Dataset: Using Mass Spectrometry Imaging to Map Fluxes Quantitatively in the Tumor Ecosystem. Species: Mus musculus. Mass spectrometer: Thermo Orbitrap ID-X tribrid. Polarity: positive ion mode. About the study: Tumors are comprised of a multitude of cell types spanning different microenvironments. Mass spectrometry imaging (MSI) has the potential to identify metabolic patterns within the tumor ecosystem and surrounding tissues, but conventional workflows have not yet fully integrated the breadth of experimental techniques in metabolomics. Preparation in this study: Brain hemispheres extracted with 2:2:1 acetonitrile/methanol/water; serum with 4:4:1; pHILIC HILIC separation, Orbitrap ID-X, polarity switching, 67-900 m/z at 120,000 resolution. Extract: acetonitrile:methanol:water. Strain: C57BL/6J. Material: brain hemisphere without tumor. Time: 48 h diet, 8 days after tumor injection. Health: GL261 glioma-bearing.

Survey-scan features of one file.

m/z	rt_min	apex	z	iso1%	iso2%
642.208	8.12	4.0e4	-	-	-
641.205	8.12	3.8e4	-	-	-
645.218	8.12	3.5e4	-	-	-
644.214	8.12	3.4e4	-	-	-
643.211	8.12	3.3e4	-	-	-
639.198	8.12	3.2e4	-	-	-
647.225	8.12	3.0e4	-	-	-
636.188	8.12	2.9e4	-	-	-
646.221	8.12	2.7e4	-	-	-
148.059	8.12	2.6e4	-	-	-
631.171	8.12	2.0e4	-	-	-
134.063	8.12	1.6e4	-	-	-
351.081	8.12	1.6e4	-	-	-
132.057	8.12	1.5e4	-	-	-
289.053	8.12	1.4e4	-	-	-
131.053	8.12	1.3e4	-	-	-
350.077	8.12	1.3e4	-	-	-
353.087	8.12	1.3e4	-	-	-
352.084	8.12	1.3e4	-	-	-
621.569	8.12	1.1e4	-	-	-
347.067	8.12	1.0e4	-	-	-
187.000	8.12	8.2e3	-	-	-
158.045	8.12	7.7e3	-	-	-
132.102	8.12	7.2e3	-	-	-
115.087	8.12	7.2e3	-	-	-
538.168	8.12	6.7e3	-	-	-
428.037	8.12	6.1e3	-	-	-
103.956	8.12	4.8e3	-	-	-
295.114	8.12	3.2e3	-	-	-
89.051	8.12	3.0e3	-	-	-
101.071	8.12	2.7e3	-	-	-
212.092	8.15	6.4e4	-	-	-
151.075	8.15	5.2e4	-	-	-
319.064	8.15	3.7e4	-	-	-
343.054	8.15	2.8e4	-	-	-
710.221	8.15	2.4e4	-	-	-
135.067	8.15	1.9e4	-	-	-
151.069	8.15	1.7e4	-	-	-
190.107	8.15	1.7e4	-	-	-
348.071	8.15	1.7e4	-	-	-
84.044	8.15	1.7e4	-	-	-
112.051	8.15	1.6e4	-	-	-
621.319	8.15	1.3e4	2	69	-
87.054	8.15	1.1e4	-	-	-
133.060	8.15	1.1e4	-	-	-
145.134	8.15	1.0e4	-	-	-
346.064	8.15	8.8e3	-	-	-
86.051	8.15	8.3e3	-	-	-
296.135	8.15	6.3e3	-	-	-
102.055	8.15	6.2e3	-	-	-
262.140	8.15	6.2e3	-	-	-
226.180	8.15	5.9e3	-	-	-
88.039	8.15	5.7e3	-	-	-
152.071	8.15	5.6e3	-	-	-
185.077	8.15	5.4e3	-	-	-
276.196	8.15	4.4e3	-	-	-
193.143	8.15	3.5e3	-	-	-
202.228	8.15	3.0e3	-	-	-
158.081	8.15	2.9e3	-	-	-
620.183	8.18	3.0e4	-	-	-
618.176	8.18	2.9e4	-	-	-
619.180	8.18	2.5e4	-	-	-
622.190	8.18	2.5e4	-	-	-
621.187	8.18	2.2e4	2	49	-
623.193	8.18	1.7e4	-	-	-
617.173	8.18	1.7e4	-	-	-
616.170	8.18	1.4e4	-	-	-
624.196	8.18	1.2e4	-	-	-
279.071	8.18	6.1e3	-	-	-
615.166	8.18	5.7e3	-	-	-
613.159	8.18	5.7e3	-	-	-
106.052	8.18	5.1e3	-	-	-
311.096	8.18	5.0e3	-	-	-
126.055	8.18	4.3e3	-	-	-
259.092	8.18	4.1e3	-	-	-
126.066	8.18	4.1e3	-	-	-
125.071	8.18	3.9e3	-	-	-
166.086	8.18	3.4e3	-	-	-
158.959	8.21	6.6e4	-	-	-
193.996	8.21	2.4e4	-	-	-
220.935	8.21	1.9e4	-	-	-
276.930	8.21	1.5e4	-	-	-
168.102	8.21	1.5e4	-	-	-
90.091	8.21	1.4e4	-	-	-
152.079	8.21	1.3e4	-	-	-
91.054	8.21	8.9e3	-	-	-
314.915	8.21	7.0e3	-	-	-
310.595	8.21	6.8e3	-	-	-
206.154	8.21	6.5e3	-	-	-
100.076	8.21	6.1e3	-	-	-
309.591	8.21	6.0e3	-	-	-
311.598	8.21	5.0e3	2	63	-
173.081	8.21	3.9e3	-	-	-
129.102	8.21	2.9e3	-	-	-
138.091	8.25	2.0e4	-	-	-
114.091	8.25	1.2e4	-	-	-
121.086	8.25	1.0e4	-	-	-
158.959	8.25	7.1e3	-	-	-
134.045	8.25	6.2e3	-	-	-
123.080	8.25	5.9e3	-	-	-
241.154	8.25	3.3e3	-	-	-
176.967	8.28	6.0e4	-	-	-
245.077	8.28	9.4e3	-	-	-
123.964	8.28	8.2e3	-	-	-
86.060	8.28	7.2e3	-	-	-
394.883	8.28	3.6e3	-	-	-
113.107	8.31	4.1e3	-	-	-
96.044	8.31	3.9e3	-	-	-
127.087	8.31	3.3e3	-	-	-
257.978	8.34	6.8e4	1	10	-
552.845	8.34	5.5e4	-	-	-
275.988	8.34	2.8e4	-	-	-
239.967	8.34	2.7e4	-	-	-
550.868	8.34	1.8e4	1	19	-
355.019	8.34	1.7e4	-	-	-
198.950	8.34	1.7e4	-	-	-
392.915	8.34	1.4e4	1	25	20
299.004	8.34	1.4e4	-	-	-
145.134	8.34	9.1e3	-	-	-
123.040	8.34	6.1e3	-	-	-
277.986	8.34	5.1e3	-	-	-
239.963	8.34	3.7e3	-	-	-
98.984	8.37	6.6e4	-	-	-
728.809	8.37	2.9e4	-	-	-
374.905	8.37	2.5e4	1	16	14
280.994	8.37	1.3e4	-	-	-
352.922	8.37	9.0e3	-	-	-
528.886	8.37	8.8e3	-	-	-
530.904	8.37	8.7e3	-	-	-
621.193	8.37	7.5e3	-	-	-
176.963	8.37	7.1e3	-	-	-
199.987	8.37	6.8e3	-	-	-
566.846	8.37	5.3e3	-	-	-
456.909	8.37	4.9e3	-	-	-
241.964	8.37	4.5e3	-	-	-
705.866	8.37	4.4e3	-	-	-
141.051	8.40	7.9e3	-	-	-
190.067	8.40	3.0e3	-	-	-
202.177	8.40	2.8e3	-	-	-
173.477	8.44	1.7e4	-	-	-
259.975	8.44	8.4e3	-	-	-
257.973	8.44	6.0e3	-	-	-
188.070	8.44	5.8e3	-	-	-
123.080	8.44	4.8e3	-	-	-
118.065	8.44	4.8e3	-	-	-
704.863	8.47	6.8e4	-	-	-
726.846	8.47	2.4e4	-	-	-
880.827	8.47	1.3e4	-	-	-
317.015	8.47	7.8e3	-	-	-
89.115	8.47	7.3e3	-	-	-
123.040	8.47	6.5e3	-	-	-
529.903	8.47	5.6e3	-	-	-
748.827	8.47	4.7e3	-	-	-
86.096	8.47	4.1e3	-	-	-
706.867	8.47	4.0e3	-	-	-
276.989	8.47	3.8e3	-	-	-
464.884	8.47	3.2e3	-	-	-
132.075	8.50	2.9e4	-	-	-
130.159	8.50	1.8e4	-	-	-
93.040	8.50	1.1e4	-	-	-
87.044	8.50	8.8e3	-	-	-
89.060	8.50	8.0e3	-	-	-
123.100	8.50	7.7e3	-	-	-
123.964	8.50	7.3e3	-	-	-
90.055	8.50	7.0e3	-	-	-
88.076	8.50	6.4e3	-	-	-
273.917	8.50	6.4e3	-	-	-
273.955	8.50	6.2e3	-	-	-
103.075	8.50	6.2e3	-	-	-
157.028	8.50	5.8e3	-	-	-
86.060	8.50	5.2e3	-	-	-
139.018	8.50	4.6e3	-	-	-
97.005	8.50	3.4e3	-	-	-
112.076	8.50	2.6e3	-	-	-
93.045	8.53	8.6e3	-	-	-
795.959	8.53	4.1e3	-	-	-
621.319	8.53	3.8e3	-	-	-
374.910	8.53	3.6e3	-	-	-
238.935	8.53	2.8e3	-	-	-
212.092	8.56	6.2e4	-	-	-
449.048	8.56	1.8e4	1	37	30
448.045	8.56	7.2e3	-	-	-
609.094	8.56	3.6e3	-	-	-
608.091	8.56	3.3e3	-	-	-
619.996	8.59	1.3e4	-	-	-
112.050	8.59	8.5e3	-	-	-
215.016	8.59	8.0e3	-	-	-
447.042	8.59	6.0e3	-	-	-
95.060	8.59	6.0e3	-	-	-
606.085	8.59	5.8e3	1	54	-
217.023	8.59	5.0e3	-	-	-
611.101	8.59	4.9e3	-	-	-
116.002	8.59	3.5e3	-	-	-
275.044	8.59	3.4e3	-	-	-
592.825	8.59	3.4e3	-	-	-
214.099	8.59	2.6e3	-	-	-
216.019	8.62	8.3e3	-	-	-
89.115	8.62	4.9e3	-	-	-
289.980	8.62	4.5e3	-	-	-
139.018	8.62	4.4e3	-	-	-
